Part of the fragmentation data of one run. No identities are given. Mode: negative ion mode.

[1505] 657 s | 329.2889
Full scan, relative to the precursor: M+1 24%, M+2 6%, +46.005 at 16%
(221.1556, 1)
(236.1064, 1)
(282.2800, 1)
(311.2789, 9)
(312.2797, 3)
(313.2569, 8)
(314.2600, 3)
(329.2885, 100)

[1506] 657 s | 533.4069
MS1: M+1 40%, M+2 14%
(126.9054, 1)
(387.2729, 1)
(457.3571, 2)
(473.3851, 100)
(474.3873, 39)
(475.3850, 7)

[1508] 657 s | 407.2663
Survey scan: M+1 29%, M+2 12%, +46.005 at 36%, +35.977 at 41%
(311.2953, 8)
(389.2544, 100)
(390.2583, 38)
(391.2511, 8)
(407.2689, 39)

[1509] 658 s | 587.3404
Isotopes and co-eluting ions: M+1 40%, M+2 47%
(126.9062, 17)
(255.2320, 34)
(256.2361, 30)
(425.1294, 15)
(533.3496, 100)
(534.3576, 42)
(535.3601, 16)

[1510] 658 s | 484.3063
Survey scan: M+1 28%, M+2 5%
(327.2708, 100)

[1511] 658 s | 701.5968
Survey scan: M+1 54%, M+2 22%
(126.9051, 11)
(227.2004, 3)
(312.2908, 12)
(364.3164, 2)
(396.2895, 2)
(496.2839, 2)
(641.5730, 100)
(641.6271, 2)
(642.1712, 2)
(642.4546, 3)
(642.5768, 54)
(643.5757, 15)
(655.6068, 3)

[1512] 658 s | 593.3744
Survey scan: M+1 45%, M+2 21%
(100.0461, 7)
(116.9282, 28)
(161.1009, 42)
(162.1021, 7)
(531.3775, 7)
(533.3517, 100)
(534.3506, 38)
(535.3553, 16)

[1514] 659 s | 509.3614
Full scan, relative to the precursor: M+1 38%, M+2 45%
(255.2334, 21)
(419.3514, 39)
(445.3322, 100)

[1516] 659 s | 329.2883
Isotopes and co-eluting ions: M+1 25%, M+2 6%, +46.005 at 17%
(221.1545, 1)
(236.1049, 2)
(283.2672, 1)
(287.8421, 1)
(311.2796, 8)
(312.2703, 1)
(312.2821, 2)
(313.2581, 9)
(314.2605, 3)
(329.2885, 100)

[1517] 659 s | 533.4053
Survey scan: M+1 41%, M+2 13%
(126.9039, 1)
(219.0847, 1)
(473.3853, 100)
(474.3878, 39)
(475.3868, 7)

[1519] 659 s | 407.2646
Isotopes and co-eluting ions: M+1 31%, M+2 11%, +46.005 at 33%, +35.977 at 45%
(389.2542, 100)
(390.2559, 49)
(407.2642, 41)

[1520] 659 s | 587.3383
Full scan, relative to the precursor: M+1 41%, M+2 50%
(126.9038, 34)
(255.2347, 37)
(533.3544, 100)
(534.3538, 57)
(535.3622, 20)

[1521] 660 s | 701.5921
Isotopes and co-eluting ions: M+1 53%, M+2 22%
(116.9297, 2)
(126.9045, 9)
(312.2920, 11)
(313.2991, 3)
(403.2654, 2)
(476.2727, 3)
(477.2769, 2)
(641.4963, 2)
(641.5728, 100)
(642.5757, 52)
(643.5725, 13)
(654.5996, 2)
(655.5983, 2)

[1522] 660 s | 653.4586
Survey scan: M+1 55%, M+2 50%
(112.9843, 18)
(116.8492, 8)
(118.9934, 11)
(124.0098, 8)
(126.9051, 39)
(145.0290, 19)
(162.9828, 34)
(172.0099, 9)
(189.0170, 22)
(312.2903, 100)
(352.2894, 10)
(484.3032, 67)
(531.3671, 10)

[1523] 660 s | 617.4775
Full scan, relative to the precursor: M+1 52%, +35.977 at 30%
(363.1858, 100)
(364.1876, 35)
(531.3729, 77)
(531.3996, 9)
(532.3746, 22)
(533.3680, 5)
(601.4531, 77)
(601.5066, 4)
(602.4519, 33)
(602.4844, 5)
(603.4570, 8)
(617.4818, 26)

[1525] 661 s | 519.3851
(473.3838, 100)
(474.3899, 68)
(475.2901, 11)
(475.3858, 10)

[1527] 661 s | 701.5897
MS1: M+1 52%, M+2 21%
(126.9048, 9)
(304.9963, 2)
(312.2912, 14)
(313.2923, 2)
(476.2756, 2)
(477.2790, 3)
(496.2812, 4)
(497.2824, 3)
(517.2862, 3)
(565.8561, 3)
(641.5737, 100)
(642.5259, 2)
(642.5742, 50)
(642.8565, 2)
(643.5756, 14)
(654.6054, 4)

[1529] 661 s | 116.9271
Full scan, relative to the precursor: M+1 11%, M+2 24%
(100.9264, 57)
(116.9286, 100)

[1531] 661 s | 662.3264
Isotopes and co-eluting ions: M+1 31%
(126.9051, 14)
(363.1839, 76)
(364.1860, 13)
(531.3752, 53)
(532.3774, 12)
(601.4521, 35)
(602.4495, 26)
(617.4848, 100)
(618.4883, 33)

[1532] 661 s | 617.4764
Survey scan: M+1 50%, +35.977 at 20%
(126.9065, 8)
(363.1844, 100)
(364.1878, 27)
(365.1916, 8)
(387.7137, 5)
(531.3751, 92)
(532.3732, 32)
(533.3721, 13)
(600.2895, 6)
(601.4517, 84)
(602.4563, 25)
(603.4565, 18)
(610.3487, 5)
(617.4801, 32)

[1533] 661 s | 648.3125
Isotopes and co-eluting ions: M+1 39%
(100.0048, 78)
(126.9058, 100)

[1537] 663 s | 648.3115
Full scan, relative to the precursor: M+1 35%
(100.0039, 100)
(611.3255, 95)

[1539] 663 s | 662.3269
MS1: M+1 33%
(112.9863, 10)
(126.9049, 14)
(363.1856, 40)
(531.3738, 36)
(532.3713, 9)
(561.2909, 7)
(601.4491, 41)
(602.4462, 10)
(617.4835, 100)
(618.4875, 34)
(619.4819, 7)

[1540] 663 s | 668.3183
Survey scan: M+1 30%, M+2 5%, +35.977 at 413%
(126.9055, 100)
(312.2929, 37)
(366.1808, 45)
(533.3467, 73)

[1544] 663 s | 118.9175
(100.9259, 42)
(101.9249, 31)
(102.9236, 36)
(118.9183, 100)

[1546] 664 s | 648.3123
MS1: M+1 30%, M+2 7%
(126.9046, 100)
(531.3715, 75)

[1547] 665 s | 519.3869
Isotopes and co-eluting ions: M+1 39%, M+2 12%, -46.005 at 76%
(473.3552, 5)
(473.3846, 100)
(473.4173, 4)
(474.3872, 21)
(475.3846, 12)

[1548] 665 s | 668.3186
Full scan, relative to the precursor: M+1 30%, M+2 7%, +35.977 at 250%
(126.9054, 100)
(533.3493, 60)

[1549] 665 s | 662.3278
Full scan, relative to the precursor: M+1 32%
(126.9045, 24)
(363.1840, 34)
(364.1909, 8)
(531.3716, 34)
(532.3738, 9)
(585.5688, 6)
(601.4487, 37)
(602.4428, 11)
(602.4598, 8)
(617.4827, 100)
(618.4821, 28)
(618.9642, 7)

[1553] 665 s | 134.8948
(134.8921, 100)

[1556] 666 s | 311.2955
(274.8838, 51)
(311.2943, 100)

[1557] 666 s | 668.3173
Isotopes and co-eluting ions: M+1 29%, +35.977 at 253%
(126.9058, 100)
(255.2316, 66)
(365.1917, 62)
(533.3542, 80)
(618.4701, 55)

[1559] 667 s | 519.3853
(429.2758, 4)
(473.3847, 100)
(474.3835, 32)
(474.5404, 5)
(475.3860, 9)

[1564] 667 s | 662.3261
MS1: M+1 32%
(126.9063, 9)
(363.1831, 51)
(531.3698, 23)
(601.4547, 34)
(602.4613, 8)
(617.4833, 100)
(618.4891, 35)

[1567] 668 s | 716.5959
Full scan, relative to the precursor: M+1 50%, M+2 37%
(126.9047, 10)
(312.2899, 61)
(313.2976, 10)
(654.6049, 11)
(655.6107, 15)
(680.6221, 23)
(681.6172, 18)
(682.6246, 8)
(716.5939, 100)

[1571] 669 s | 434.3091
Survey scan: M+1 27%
(312.0269, 100)

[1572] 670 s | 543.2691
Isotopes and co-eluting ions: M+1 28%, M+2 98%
(124.9268, 52)
(126.9041, 100)
(527.1865, 22)

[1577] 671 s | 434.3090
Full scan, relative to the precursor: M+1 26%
(139.0222, 30)
(312.2890, 100)
(313.2946, 45)
(337.3147, 27)

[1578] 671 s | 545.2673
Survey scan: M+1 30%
(124.9236, 53)
(126.9054, 100)
(501.4052, 32)

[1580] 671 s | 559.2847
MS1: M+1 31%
(227.2020, 73)
(501.4185, 100)

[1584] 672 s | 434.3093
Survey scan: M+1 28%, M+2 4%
(139.0284, 59)
(312.2905, 100)
(337.3110, 100)

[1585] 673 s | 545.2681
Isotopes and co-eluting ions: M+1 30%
(203.0379, 98)
(450.3161, 71)
(529.1864, 100)

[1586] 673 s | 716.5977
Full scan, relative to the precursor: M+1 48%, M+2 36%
(312.2910, 47)
(313.2980, 9)
(345.1625, 14)
(680.6215, 67)
(681.6225, 21)
(682.6196, 14)
(716.5999, 100)

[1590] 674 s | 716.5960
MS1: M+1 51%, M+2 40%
(126.9064, 12)
(312.2905, 57)
(492.2680, 15)
(654.5983, 8)
(655.6150, 11)
(680.6151, 29)
(681.6279, 18)
(716.5956, 100)

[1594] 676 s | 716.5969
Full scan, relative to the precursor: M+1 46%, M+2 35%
(284.2992, 11)
(312.2927, 78)
(329.2788, 12)
(680.6171, 40)
(681.6228, 32)
(716.5938, 100)

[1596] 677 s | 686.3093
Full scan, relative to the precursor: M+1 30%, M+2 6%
(126.9057, 24)
(641.5316, 22)
(641.5734, 100)
(642.5756, 69)

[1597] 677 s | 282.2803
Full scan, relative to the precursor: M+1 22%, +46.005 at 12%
(282.2777, 100)

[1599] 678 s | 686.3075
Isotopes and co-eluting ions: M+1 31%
(126.9051, 32)
(312.2922, 34)
(641.5720, 100)
(642.5748, 44)

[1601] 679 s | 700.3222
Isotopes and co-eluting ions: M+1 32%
(126.9037, 7)
(264.9889, 11)
(312.2914, 51)
(313.2937, 11)
(477.2782, 12)
(496.2792, 8)
(516.2897, 6)
(641.5712, 100)
(642.5760, 52)
(654.6067, 7)

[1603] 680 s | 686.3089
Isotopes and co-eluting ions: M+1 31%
(126.9063, 26)
(312.2919, 28)
(313.2946, 17)
(641.5720, 100)
(642.5610, 15)
(642.5777, 21)

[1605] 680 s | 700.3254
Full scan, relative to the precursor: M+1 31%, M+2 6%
(264.9909, 6)
(312.2899, 65)
(313.2943, 12)
(476.2743, 9)
(477.2796, 7)
(517.2911, 5)
(540.2723, 5)
(641.5740, 100)
(642.5759, 42)
(654.6125, 5)

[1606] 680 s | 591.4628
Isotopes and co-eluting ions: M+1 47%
(116.9299, 38)
(161.1005, 100)
(533.3487, 37)

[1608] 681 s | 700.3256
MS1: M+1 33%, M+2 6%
(126.9031, 6)
(264.1899, 6)
(304.9970, 6)
(312.2917, 93)
(313.2948, 30)
(426.2816, 7)
(476.2816, 12)
(496.2830, 6)
(516.2870, 8)
(540.2726, 10)
(641.5714, 100)
(642.5789, 26)
(655.6100, 6)

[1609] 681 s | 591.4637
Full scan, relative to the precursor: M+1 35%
(112.9853, 30)
(116.9283, 47)
(161.0991, 43)
(533.3531, 100)

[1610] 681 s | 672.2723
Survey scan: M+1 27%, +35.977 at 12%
(282.2816, 100)
(283.2837, 21)
(284.2588, 2)
(326.2719, 1)
(471.8925, 1)

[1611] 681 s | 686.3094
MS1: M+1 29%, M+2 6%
(126.9034, 16)
(312.2924, 29)
(641.5677, 100)
(642.5787, 15)

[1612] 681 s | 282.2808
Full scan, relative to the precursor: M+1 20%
(281.2476, 100)

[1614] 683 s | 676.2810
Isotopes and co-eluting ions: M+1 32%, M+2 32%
(126.9058, 100)
(283.2824, 25)

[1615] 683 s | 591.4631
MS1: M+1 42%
(116.9284, 68)
(161.1007, 52)
(533.3469, 100)
(535.3571, 40)

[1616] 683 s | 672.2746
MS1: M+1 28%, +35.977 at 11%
(116.9292, 1)
(126.9045, 3)
(282.2603, 2)
(282.2811, 100)
(283.2837, 22)
(284.2571, 1)
(284.2859, 3)

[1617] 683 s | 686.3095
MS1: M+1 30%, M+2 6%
(312.2901, 64)
(313.2943, 25)
(391.0209, 21)
(476.2742, 33)
(477.2874, 36)
(516.2814, 21)
(641.5709, 100)
(642.5736, 58)

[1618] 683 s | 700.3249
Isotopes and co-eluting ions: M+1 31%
(216.9920, 4)
(230.1282, 4)
(264.9936, 8)
(305.0036, 4)
(312.2918, 100)
(313.2955, 11)
(426.2853, 4)
(456.2740, 6)
(476.2776, 13)
(477.2793, 7)
(496.2794, 11)
(497.2825, 8)
(516.2950, 4)
(517.2941, 6)
(540.2666, 4)
(641.5760, 61)
(642.5769, 18)

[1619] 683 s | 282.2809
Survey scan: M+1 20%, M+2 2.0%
(201.1365, 69)
(282.2806, 100)

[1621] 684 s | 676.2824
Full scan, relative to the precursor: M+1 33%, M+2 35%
(118.9899, 67)
(126.9041, 100)
(283.2863, 60)

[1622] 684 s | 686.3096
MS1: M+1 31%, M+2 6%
(126.9060, 35)
(264.9940, 45)
(312.2931, 100)
(313.2955, 24)
(476.2850, 22)
(496.2841, 33)
(516.2755, 27)
(641.5677, 95)
(642.5778, 41)

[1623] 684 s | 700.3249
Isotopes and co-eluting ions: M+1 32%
(260.0188, 8)
(305.0075, 6)
(312.2910, 100)
(313.2916, 21)
(456.2699, 9)
(457.2686, 6)
(476.2755, 31)
(477.2726, 10)
(496.2843, 17)
(516.2906, 13)
(517.2933, 8)
(532.9567, 7)
(540.2656, 5)
(641.5746, 73)
(642.5728, 29)

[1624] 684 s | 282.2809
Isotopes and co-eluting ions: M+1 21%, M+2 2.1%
(282.2797, 100)

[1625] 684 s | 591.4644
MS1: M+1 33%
(116.9303, 100)
(161.0996, 74)
(221.1587, 44)

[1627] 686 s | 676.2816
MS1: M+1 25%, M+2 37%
(126.9048, 100)

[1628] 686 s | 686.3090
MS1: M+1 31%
(264.9908, 35)
(312.2923, 45)
(313.2963, 34)
(476.2779, 35)
(477.2799, 19)
(496.2749, 19)
(534.3569, 19)
(560.2873, 21)
(641.5723, 100)
(642.5703, 19)
(642.5850, 21)

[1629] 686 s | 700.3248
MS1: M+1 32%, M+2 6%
(312.2906, 100)
(313.2946, 27)
(456.2717, 11)
(476.2747, 24)
(477.2844, 5)
(496.2834, 13)
(497.2906, 6)
(516.2882, 10)
(540.2692, 6)
(560.2736, 5)
(641.5739, 55)
(642.5718, 12)
(654.6027, 9)

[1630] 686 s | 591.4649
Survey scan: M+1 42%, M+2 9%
(116.9267, 100)
(126.9076, 61)
(161.1018, 63)
(221.1529, 85)
(533.3539, 61)
(547.4326, 62)

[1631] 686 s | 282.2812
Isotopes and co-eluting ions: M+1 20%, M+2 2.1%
(282.2786, 100)

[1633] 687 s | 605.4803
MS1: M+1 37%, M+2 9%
(126.9068, 93)
(221.1569, 100)

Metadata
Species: Asparagopsis taxiformis
Mass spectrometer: Bruker timsTOF
Time: Summer
Material: gametophyte thalli
Sampling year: 2022
Sample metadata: temp: 30; fractiontype: B'
Dataset: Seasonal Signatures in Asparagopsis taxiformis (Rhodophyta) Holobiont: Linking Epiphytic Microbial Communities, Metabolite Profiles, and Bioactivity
